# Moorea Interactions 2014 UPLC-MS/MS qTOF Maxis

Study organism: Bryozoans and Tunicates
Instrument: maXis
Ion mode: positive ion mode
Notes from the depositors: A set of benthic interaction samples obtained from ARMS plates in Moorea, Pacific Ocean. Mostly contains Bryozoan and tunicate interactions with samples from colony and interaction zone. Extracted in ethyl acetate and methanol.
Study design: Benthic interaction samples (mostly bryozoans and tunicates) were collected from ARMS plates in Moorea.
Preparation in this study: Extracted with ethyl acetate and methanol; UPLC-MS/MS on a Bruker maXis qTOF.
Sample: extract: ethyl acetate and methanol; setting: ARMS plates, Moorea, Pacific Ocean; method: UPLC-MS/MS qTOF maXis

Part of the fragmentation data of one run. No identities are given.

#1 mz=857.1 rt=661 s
789.1=100%, 790.1=37%, 791.1=32%, 362.7=31%
226.8=27%, 857.2=26%, 791.1=23%, 857.2=22%
786.2=20%, 787.9=13%, 447.7=12%, 724.2=12%
365.0=11%, 497.9=11%, 498.6=11%, 71.8=11%
107.0=11%, 515.6=11%, 196.0=11%, 525.1=11%
277.0=10%, 284.0=10%, 173.9=10%, 393.0=10%
769.2=10%, 855.2=10%, 557.2=10%, 725.2=10%
527.2=9%, 787.2=9%, 789.2=9%, 792.1=9%
853.0=9%, 853.2=9%, 798.1=9%, 218.8=9%

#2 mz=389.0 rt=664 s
389.0=100%, 389.1=51%, 137.1=41%, 251.4=35%
263.0=34%, 387.0=32%, 191.0=32%, 241.8=31%
329.1=30%, 177.0=28%, 184.8=28%, 288.9=27%
331.0=27%, 332.9=27%, 124.1=25%, 251.6=25%
389.0=25%, 387.0=23%, 294.3=23%, 343.1=21%
296.2=21%, 251.0=20%, 125.0=19%, 347.0=19%
292.8=19%, 363.0=19%, 389.3=19%, 323.0=16%
193.1=15%, 389.1=15%, 176.1=11%, 388.7=9%
387.2=6%, 240.3=3%

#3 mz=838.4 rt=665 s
430.7=100%, 498.6=45%, 226.8=41%, 294.8=36%
566.6=36%, 766.0=36%, 431.7=27%, 767.1=24%
767.0=24%, 362.7=23%, 641.6=23%, 489.0=17%
768.1=17%, 326.0=16%, 523.0=16%, 446.6=16%
769.0=15%, 184.0=15%, 512.7=15%, 835.3=15%
503.2=14%, 566.6=14%, 799.6=14%, 249.8=14%
838.4=14%, 179.0=13%, 188.0=13%, 245.4=13%
345.1=13%, 367.1=13%, 660.9=13%, 394.9=13%
800.6=13%, 834.2=13%, 838.2=13%, 325.0=13%

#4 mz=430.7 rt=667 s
158.9=100%, 226.8=40%, 61.3=28%, 431.0=26%
431.0=25%, 61.9=24%, 277.0=24%, 90.9=23%
428.9=22%, 210.0=21%, 370.0=21%, 373.0=20%
159.9=19%, 219.7=19%, 429.0=19%, 429.1=19%
228.8=19%, 371.0=19%, 431.0=19%, 313.0=18%
311.1=17%, 357.9=17%, 103.0=17%, 165.0=17%
307.0=16%, 344.0=16%, 92.9=15%, 249.0=14%
428.0=14%, 267.0=14%, 359.1=14%, 387.0=13%
188.9=12%, 361.1=11%, 429.0=11%, 181.3=11%

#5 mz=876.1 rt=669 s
874.2=100%, 876.1=88%, 873.2=86%, 470.4=85%
701.1=85%, 249.2=71%, 399.0=70%, 393.1=69%
598.2=65%, 201.0=64%, 448.0=64%, 648.1=62%
804.1=61%, 863.1=61%, 411.7=60%, 872.1=60%
373.9=57%, 379.7=57%, 559.6=57%, 230.3=56%
520.9=55%, 121.0=54%, 363.0=54%, 498.7=54%
619.0=54%, 217.0=52%, 270.9=51%, 346.0=51%
435.1=51%, 535.6=51%, 565.1=51%, 600.7=51%
808.1=51%, 193.0=50%, 556.6=50%, 568.6=50%

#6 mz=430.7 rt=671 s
226.8=100%, 158.9=50%, 227.8=15%, 429.1=12%
315.0=11%, 240.0=10%, 226.6=10%, 415.0=10%
261.0=9%, 431.0=9%, 97.6=8%, 387.2=8%
429.2=8%, 428.1=8%, 431.0=8%, 430.8=8%
429.0=8%, 319.5=7%, 431.0=7%, 252.0=7%
428.0=7%, 295.8=7%, 293.0=7%, 294.8=7%
429.0=6%, 431.0=6%, 371.0=6%, 375.0=6%
429.0=6%, 431.0=6%, 116.9=6%, 223.0=6%
363.0=6%, 228.8=6%, 236.0=6%, 289.0=6%

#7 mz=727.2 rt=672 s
252.9=100%, 360.1=94%, 359.1=80%, 309.0=65%
327.0=45%, 685.1=43%, 253.9=42%, 686.0=40%
180.9=36%, 209.0=36%, 725.2=31%, 725.2=30%
364.1=30%, 161.0=27%, 254.9=24%, 727.1=23%
268.1=22%, 365.1=21%, 582.2=21%, 687.1=20%
348.9=20%, 339.1=19%, 211.0=19%, 125.3=18%
117.0=18%, 310.0=18%, 123.1=18%, 155.1=18%
279.1=18%, 219.0=17%, 106.8=17%, 308.9=16%
239.1=16%, 247.6=16%, 311.0=16%, 328.1=16%

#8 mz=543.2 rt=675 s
543.2=100%, 541.2=32%, 256.1=23%, 543.3=21%
184.0=16%, 158.9=16%, 541.2=15%, 197.0=15%
134.9=13%, 370.6=13%, 222.0=12%, 389.0=12%
459.1=12%, 107.8=12%, 389.9=11%, 541.3=11%
226.8=11%, 237.0=11%, 335.0=11%, 366.7=11%
421.2=11%, 397.5=11%, 503.9=11%, 541.0=11%
510.0=10%, 541.1=10%, 200.9=10%, 213.5=10%
368.6=10%, 283.1=10%, 363.7=10%, 475.1=10%
488.6=10%, 543.0=10%, 270.8=10%, 508.2=10%

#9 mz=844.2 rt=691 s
844.2=100%, 158.2=36%, 430.7=35%, 179.0=34%
184.0=33%, 801.1=33%, 841.3=33%, 842.3=31%
844.1=31%, 333.0=30%, 766.1=29%, 47.8=28%
784.1=28%, 244.9=28%, 251.1=28%, 780.1=28%
842.1=28%, 165.0=27%, 186.0=27%, 562.9=27%
736.1=27%, 380.3=27%, 592.1=27%, 706.1=27%
72.1=26%, 364.7=25%, 417.0=25%, 840.1=25%
163.9=25%, 210.0=25%, 337.0=25%, 361.1=25%
512.7=25%, 773.0=25%, 798.2=25%, 561.2=24%

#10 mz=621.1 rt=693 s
621.1=100%, 226.8=66%, 619.1=59%, 621.2=38%
507.1=33%, 621.1=32%, 456.6=31%, 599.2=29%
88.4=26%, 501.2=26%, 309.1=26%, 617.1=25%
618.2=25%, 247.0=24%, 311.1=24%, 123.1=24%
561.0=24%, 158.9=23%, 550.3=23%, 543.1=23%
621.2=23%, 259.0=22%, 522.3=22%, 550.0=22%
556.1=22%, 407.1=22%, 491.1=22%, 311.0=21%
617.2=21%, 250.9=21%, 325.0=21%, 521.0=21%
555.1=21%, 96.0=20%, 216.8=20%, 314.1=20%

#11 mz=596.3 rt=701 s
596.3=100%, 312.1=69%, 311.1=37%, 594.2=36%
157.0=26%, 342.1=26%, 502.1=26%, 313.1=24%
443.1=24%, 138.7=23%, 187.0=19%, 112.0=18%
340.0=18%, 193.7=18%, 225.0=18%, 226.8=18%
319.1=18%, 208.0=17%, 241.1=17%, 361.1=17%
487.1=17%, 212.0=17%, 442.1=17%, 145.0=16%
130.0=16%, 593.1=16%, 121.0=15%, 159.0=15%
269.1=15%, 294.1=15%, 340.2=15%, 308.8=15%
312.1=15%, 93.0=14%, 135.0=14%, 184.0=14%

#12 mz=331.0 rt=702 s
331.0=100%, 123.0=69%, 145.0=65%, 275.0=64%
117.6=62%, 192.3=62%, 275.0=62%, 271.0=58%
329.0=50%, 263.0=49%, 231.0=43%, 261.0=14%
109.6=7%, 156.8=7%

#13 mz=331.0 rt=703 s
331.0=100%, 278.0=35%, 246.1=31%, 134.9=26%
204.0=24%, 240.1=24%, 87.6=4%, 217.2=4%

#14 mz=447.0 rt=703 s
447.0=100%, 445.0=38%, 445.1=37%, 133.0=25%
360.1=25%, 178.9=23%, 125.0=21%, 250.1=20%
281.0=19%, 335.6=18%, 233.0=18%, 350.0=18%
169.3=17%, 207.8=17%, 137.0=17%, 248.0=16%
445.1=16%, 350.6=16%, 399.0=16%, 355.4=15%
447.0=15%, 274.0=14%, 323.8=14%, 357.1=14%
445.0=14%, 413.2=14%, 435.2=14%, 445.1=14%
445.0=14%, 158.9=13%, 221.0=13%, 347.0=13%
389.0=13%, 447.0=13%, 167.0=13%, 240.9=13%

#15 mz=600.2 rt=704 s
600.1=100%, 312.1=41%, 597.2=40%, 598.2=34%
311.1=34%, 226.8=33%, 596.2=33%, 597.1=25%
600.0=19%, 450.3=16%, 91.6=16%, 501.1=15%
598.0=15%, 513.1=15%, 587.2=15%, 167.9=14%
412.0=14%, 146.1=14%, 255.6=14%, 307.0=14%
328.1=14%, 364.7=14%, 193.0=13%, 236.3=13%
313.1=13%, 558.9=13%, 597.0=13%, 105.0=13%
531.3=13%, 597.1=13%, 600.1=13%, 478.3=13%
595.1=13%, 100.2=12%, 314.1=12%, 597.1=12%

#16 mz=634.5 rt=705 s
226.8=100%, 158.9=19%, 631.1=15%, 632.1=9%
362.9=8%, 85.5=8%, 90.4=8%, 213.1=8%
226.5=8%, 362.7=8%, 112.4=7%, 193.1=7%
223.0=7%, 226.3=7%, 375.0=7%, 406.0=7%
428.9=7%, 600.0=7%, 134.9=7%, 228.9=7%
294.8=7%, 323.8=7%, 571.2=7%, 80.8=7%
182.5=7%, 308.9=7%, 520.0=7%, 153.0=7%
329.0=7%, 177.0=6%, 232.9=6%, 263.0=6%
149.1=6%, 327.0=6%, 567.0=6%, 545.0=6%

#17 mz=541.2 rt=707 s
539.2=100%, 541.2=37%, 242.8=22%, 270.9=19%
226.8=18%, 291.0=17%, 541.1=17%, 149.0=17%
279.5=16%, 438.8=16%, 191.2=16%, 134.9=16%
181.0=15%, 256.1=15%, 265.1=15%, 348.0=15%
541.0=14%, 311.0=14%, 507.7=14%, 158.9=14%
183.0=13%, 436.7=13%, 539.0=13%, 285.1=13%
526.9=13%, 45.0=12%, 302.1=12%, 511.0=12%
521.0=12%, 408.9=11%, 309.0=11%, 455.2=11%
472.0=11%, 538.0=11%, 539.2=11%, 477.7=10%

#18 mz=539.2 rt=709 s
539.2=100%, 169.0=29%, 284.1=27%, 311.1=27%
60.3=21%, 359.9=21%, 439.0=20%, 185.0=20%
156.0=19%, 198.1=19%, 185.0=18%, 191.0=18%
473.1=18%, 226.8=18%, 211.0=17%, 519.0=17%
102.6=16%, 211.0=16%, 224.0=16%, 266.8=16%
91.0=15%, 266.0=15%, 223.0=15%, 395.0=15%
109.0=15%, 393.9=15%, 121.0=14%, 164.0=14%
447.1=14%, 449.0=14%, 327.1=14%, 158.9=13%
481.0=13%, 495.0=13%, 502.2=13%, 181.0=13%

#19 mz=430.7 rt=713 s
158.9=100%, 226.8=27%, 357.0=18%, 431.0=17%
161.2=16%, 427.9=16%, 414.0=16%, 226.9=15%
90.9=15%, 343.0=14%, 91.5=14%, 118.1=14%
154.0=14%, 375.0=14%, 429.0=14%, 195.0=14%
203.0=14%, 207.2=13%, 373.0=13%, 151.3=12%
293.0=12%, 429.1=12%, 311.1=12%, 361.0=12%
429.0=12%, 199.1=11%, 243.9=11%, 109.0=11%
94.5=11%, 261.0=10%, 305.0=10%, 120.5=9%
368.9=9%, 364.9=8%, 200.9=7%, 376.1=6%

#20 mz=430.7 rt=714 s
158.9=100%, 72.5=15%, 361.0=15%, 361.0=15%
431.0=14%, 125.6=13%, 226.8=13%, 373.1=13%
90.9=12%, 431.0=12%, 131.9=11%, 229.0=11%
116.7=11%, 171.1=11%, 429.0=11%, 330.0=10%
374.0=10%, 264.0=10%, 262.9=10%, 429.0=10%
431.1=10%, 427.9=10%, 109.4=9%, 236.0=9%
429.1=9%, 130.3=9%, 250.0=8%, 385.4=8%
335.7=8%, 407.1=8%, 138.8=7%, 394.5=7%
345.1=7%, 262.8=6%, 371.0=6%, 407.7=6%

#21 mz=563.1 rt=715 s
226.8=100%, 158.9=56%, 563.2=37%, 563.1=35%
291.0=17%, 561.2=17%, 334.0=14%, 239.0=14%
183.0=13%, 209.0=13%, 159.2=13%, 561.1=13%
165.0=12%, 265.0=12%, 405.0=12%, 162.0=12%
501.2=12%, 270.9=12%, 515.2=12%, 519.0=12%
236.0=11%, 277.0=11%, 531.6=11%, 327.0=10%
498.9=10%, 559.2=10%, 134.6=10%, 286.1=10%
235.0=10%, 403.1=10%, 560.1=10%, 560.2=10%
357.0=10%, 429.0=10%, 545.1=10%, 248.0=9%

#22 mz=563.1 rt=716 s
226.8=100%, 158.9=67%, 563.1=53%, 560.2=23%
561.0=23%, 561.2=20%, 563.1=18%, 216.8=17%
319.0=17%, 309.1=17%, 452.0=16%, 413.0=16%
489.0=16%, 108.0=15%, 109.0=15%, 331.0=15%
427.1=15%, 307.1=15%, 504.1=15%, 287.1=15%
176.0=14%, 193.0=14%, 497.0=14%, 278.9=14%
559.2=14%, 194.0=13%, 391.0=13%, 532.4=13%
561.0=13%, 110.9=13%, 149.0=13%, 501.1=13%
546.6=13%, 333.0=13%, 487.1=13%, 230.8=12%

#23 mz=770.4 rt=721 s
498.6=100%, 767.0=95%, 430.7=84%, 768.0=64%
362.7=53%, 566.6=52%, 226.8=51%, 766.0=49%
184.0=46%, 768.3=39%, 766.2=38%, 768.2=37%
770.1=37%, 767.2=35%, 767.3=28%, 634.5=27%
270.8=25%, 335.0=25%, 567.6=23%, 226.8=23%
430.6=23%, 95.6=22%, 363.7=22%, 688.2=22%
767.3=22%, 768.3=22%, 294.8=21%, 330.7=21%
433.3=21%, 151.0=20%, 766.3=20%, 583.2=20%
129.9=19%, 191.9=19%, 642.8=19%, 767.9=19%

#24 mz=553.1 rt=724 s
553.1=100%, 550.3=41%, 551.0=39%, 158.9=37%
90.5=27%, 121.7=25%, 268.2=23%, 216.8=21%
95.8=21%, 172.0=21%, 243.0=21%, 427.1=21%
440.2=21%, 268.1=20%, 291.1=20%, 551.0=20%
125.0=19%, 245.5=19%, 121.0=18%, 282.1=18%
174.0=18%, 279.1=18%, 312.1=18%, 351.0=18%
300.1=17%, 349.9=17%, 257.0=17%, 158.0=16%
419.1=16%, 267.1=16%, 318.9=16%, 524.0=16%
139.0=15%, 252.1=15%, 210.9=15%, 401.0=15%

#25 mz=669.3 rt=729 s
226.8=100%, 430.7=92%, 283.1=75%, 145.0=71%
669.3=66%, 667.1=60%, 669.2=57%, 667.3=53%
120.9=49%, 602.2=48%, 654.2=47%, 669.1=44%
669.3=44%, 243.8=42%, 666.1=40%, 666.3=37%
226.7=36%, 382.2=36%, 669.4=36%, 227.8=34%
383.0=34%, 445.1=33%, 514.1=33%, 308.0=32%
311.1=32%, 665.2=32%, 230.8=31%, 282.1=31%
362.7=31%, 432.7=31%, 609.2=31%, 585.2=30%
400.8=29%, 434.6=29%, 499.6=29%, 669.0=29%

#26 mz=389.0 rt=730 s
389.0=100%, 389.0=36%, 347.0=32%, 188.9=32%
91.1=30%, 329.0=29%, 389.1=29%, 301.1=26%
219.1=25%, 296.2=24%, 207.0=23%, 259.0=22%
287.0=22%, 136.0=21%, 387.0=21%, 305.0=20%
305.0=19%, 311.0=19%, 319.0=18%, 333.8=17%
176.0=16%, 280.1=16%, 363.1=16%, 301.1=15%
387.0=13%, 271.8=9%, 222.7=6%, 386.0=4%
186.1=3%

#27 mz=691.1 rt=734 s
691.1=100%, 226.8=57%, 158.9=30%, 631.3=22%
689.1=20%, 518.6=18%, 689.3=18%, 539.3=18%
134.9=18%, 623.1=18%, 352.7=17%, 352.9=17%
687.3=17%, 351.0=16%, 408.0=16%, 686.6=16%
341.1=15%, 351.1=15%, 561.0=15%, 689.2=15%
225.0=15%, 264.0=15%, 333.8=15%, 558.0=15%
624.1=15%, 244.8=14%, 251.0=14%, 510.8=14%
270.8=14%, 678.5=14%, 186.0=14%, 374.5=14%
386.1=14%, 549.2=14%, 52.9=13%, 417.0=13%

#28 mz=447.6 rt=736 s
445.0=100%, 448.0=59%, 445.1=59%, 446.1=51%
226.8=46%, 106.9=42%, 235.0=41%, 376.8=41%
446.0=35%, 203.0=34%, 347.0=34%, 63.3=34%
132.1=34%, 176.0=32%, 188.9=31%, 279.0=31%
448.0=31%, 110.1=30%, 158.9=30%, 295.1=30%
370.1=29%, 135.0=27%, 187.0=27%, 381.0=27%
445.0=27%, 178.9=27%, 258.9=27%, 275.0=27%
360.1=27%, 361.1=27%, 408.5=27%, 179.9=26%
343.1=26%, 388.0=26%, 424.2=25%, 445.1=24%

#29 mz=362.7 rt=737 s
158.9=100%, 226.8=94%, 361.1=44%, 361.0=36%
361.0=25%, 305.0=24%, 95.8=23%, 168.9=22%
242.7=21%, 363.0=21%, 175.9=20%, 249.0=19%
296.1=19%, 193.0=18%, 147.1=17%, 153.0=17%
303.0=17%, 173.0=17%, 242.9=17%, 361.0=17%
55.8=17%, 360.0=17%, 77.7=16%, 92.4=16%
248.9=16%, 361.0=16%, 251.0=15%, 360.2=15%
90.9=15%, 307.0=15%, 149.7=14%, 163.5=14%
243.0=14%, 297.0=14%, 305.1=14%, 89.3=13%

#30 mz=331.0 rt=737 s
331.0=100%, 71.1=54%, 180.9=54%, 240.1=47%
272.8=46%, 241.1=41%, 274.0=34%, 328.2=31%
315.0=29%, 56.2=6%

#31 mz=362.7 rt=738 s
158.9=100%, 226.8=50%, 361.1=36%, 361.0=30%
107.4=23%, 90.9=23%, 363.0=22%, 293.0=22%
168.8=21%, 242.7=20%, 47.6=20%, 261.0=18%
181.0=17%, 321.0=17%, 363.0=17%, 164.9=16%
249.1=15%, 345.0=15%, 228.9=15%, 360.1=15%
90.8=14%, 166.9=14%, 277.0=14%, 305.0=14%
329.0=13%, 163.0=13%, 257.0=13%, 303.0=13%
251.0=13%, 179.0=12%, 227.8=12%, 260.9=12%
160.7=11%, 131.2=11%, 347.0=10%, 358.2=10%

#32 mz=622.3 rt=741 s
622.3=100%, 338.1=63%, 311.1=32%, 216.8=17%
226.8=16%, 356.2=13%, 339.1=12%, 619.2=12%
619.0=11%, 620.6=9%, 591.0=9%, 622.1=8%
618.2=8%, 622.2=8%, 282.5=8%, 193.1=8%
218.9=7%, 368.1=7%, 601.1=7%, 240.1=7%
121.0=7%, 557.0=7%, 132.9=7%, 620.1=7%
617.3=7%, 228.9=6%, 408.0=6%, 621.9=6%
280.1=6%, 72.1=6%, 184.5=6%, 259.0=6%
415.0=6%, 620.0=6%, 358.2=6%, 424.6=6%

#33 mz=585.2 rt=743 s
585.2=100%, 226.8=29%, 311.1=24%, 583.2=23%
517.2=20%, 583.0=18%, 243.8=17%, 319.0=16%
583.1=16%, 585.0=13%, 194.6=13%, 583.6=13%
107.9=12%, 327.0=12%, 582.2=12%, 585.0=12%
158.9=11%, 223.0=11%, 403.0=11%, 521.2=11%
106.9=11%, 245.0=11%, 525.2=11%, 585.0=11%
176.8=10%, 529.2=10%, 536.2=10%, 263.0=10%
582.8=10%, 459.2=10%, 137.0=10%, 297.8=10%
585.5=9%, 583.0=9%, 585.4=9%, 108.7=9%

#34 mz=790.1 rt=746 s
226.8=100%, 184.0=73%, 790.1=64%, 130.1=48%
378.7=43%, 362.7=40%, 134.9=39%, 731.1=38%
125.0=34%, 138.5=31%, 146.8=31%, 263.0=30%
74.2=29%, 520.9=29%, 608.2=29%, 617.2=29%
379.7=28%, 734.1=28%, 591.1=27%, 662.5=27%
123.0=27%, 551.0=27%, 448.1=26%, 460.2=26%
546.1=26%, 750.3=26%, 786.0=26%, 295.4=25%
487.9=25%, 604.1=25%, 646.1=25%, 502.4=24%
788.3=24%, 237.1=24%, 465.0=24%, 583.2=24%

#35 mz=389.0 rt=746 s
389.0=100%, 387.0=33%, 50.8=28%, 389.0=28%
191.0=28%, 263.0=27%, 179.1=25%, 342.0=25%
178.9=24%, 211.7=23%, 275.0=23%, 188.9=20%
346.0=20%, 241.7=20%, 69.8=19%, 301.0=19%
331.9=19%, 184.8=18%, 343.0=18%, 299.0=17%
233.0=15%, 345.0=11%, 342.6=9%, 389.2=7%
49.7=4%, 252.1=4%

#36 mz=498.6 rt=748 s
158.9=100%, 226.8=66%, 212.1=16%, 90.9=12%
466.5=10%, 69.8=10%, 132.4=10%, 231.0=9%
210.7=9%, 137.0=9%, 252.8=8%, 119.7=8%
258.9=8%, 206.0=8%, 472.8=8%, 60.8=8%
159.9=7%, 324.9=7%, 477.0=7%, 91.4=7%
228.8=7%, 478.1=7%, 497.1=7%, 45.2=7%
226.8=7%, 311.1=7%, 231.1=6%, 241.1=6%
471.0=6%, 495.0=6%, 496.0=6%, 298.8=5%
496.1=5%, 215.0=5%, 394.0=5%, 496.5=5%

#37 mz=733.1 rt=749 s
733.1=100%, 430.7=87%, 158.9=84%, 142.9=77%
667.1=70%, 729.2=55%, 321.5=47%, 634.5=47%
669.3=47%, 217.7=45%, 411.7=45%, 165.0=44%
339.1=42%, 353.1=42%, 430.7=41%, 459.7=41%
184.0=40%, 561.2=40%, 661.2=40%, 503.6=39%
399.0=39%, 731.3=39%, 294.8=38%, 392.7=38%
68.8=37%, 174.8=37%, 280.8=36%, 465.0=36%
498.6=36%, 730.1=36%, 226.8=35%, 362.7=35%
473.1=35%, 733.0=35%, 123.0=34%, 477.0=34%

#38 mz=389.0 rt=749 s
389.0=100%, 387.0=32%, 141.3=27%, 271.0=25%
291.0=23%, 121.0=23%, 285.1=23%, 179.0=22%
331.1=22%, 332.0=22%, 188.9=21%, 387.0=20%
389.1=20%, 224.0=20%, 252.6=20%, 296.2=19%
387.4=19%, 223.2=17%, 383.6=17%, 229.0=16%
237.0=16%, 255.0=14%, 261.0=14%, 295.0=13%
333.0=13%, 389.2=13%, 178.9=12%, 308.9=10%
211.7=9%, 369.1=9%, 389.4=7%, 74.3=7%
386.9=6%, 365.6=2%

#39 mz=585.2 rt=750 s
585.2=100%, 583.2=54%, 582.2=41%, 158.9=39%
583.1=36%, 226.8=35%, 311.1=34%, 583.3=30%
242.8=28%, 182.0=26%, 230.1=24%, 200.8=24%
235.0=23%, 321.0=23%, 585.0=23%, 107.9=22%
134.9=22%, 174.8=21%, 207.9=21%, 365.0=21%
408.9=21%, 585.3=20%, 441.2=20%, 499.2=19%
551.2=19%, 302.0=19%, 403.1=19%, 471.1=19%
515.2=19%, 247.0=18%, 571.1=18%, 159.9=18%
447.9=18%, 510.6=18%, 583.6=18%, 189.8=17%

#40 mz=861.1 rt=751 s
859.1=100%, 861.1=97%, 226.8=74%, 790.1=56%
430.7=53%, 566.6=47%, 131.0=46%, 420.0=43%
267.1=40%, 858.1=39%, 177.2=38%, 277.0=38%
861.2=38%, 327.0=37%, 188.1=36%, 284.7=36%
353.1=36%, 266.1=35%, 365.8=33%, 161.0=33%
459.2=33%, 464.9=33%, 174.0=32%, 268.8=32%
86.3=31%, 191.2=31%, 861.0=31%, 137.1=30%
362.7=30%, 454.9=30%, 271.9=29%, 767.1=29%
857.2=29%, 223.9=29%, 297.8=29%, 434.9=29%
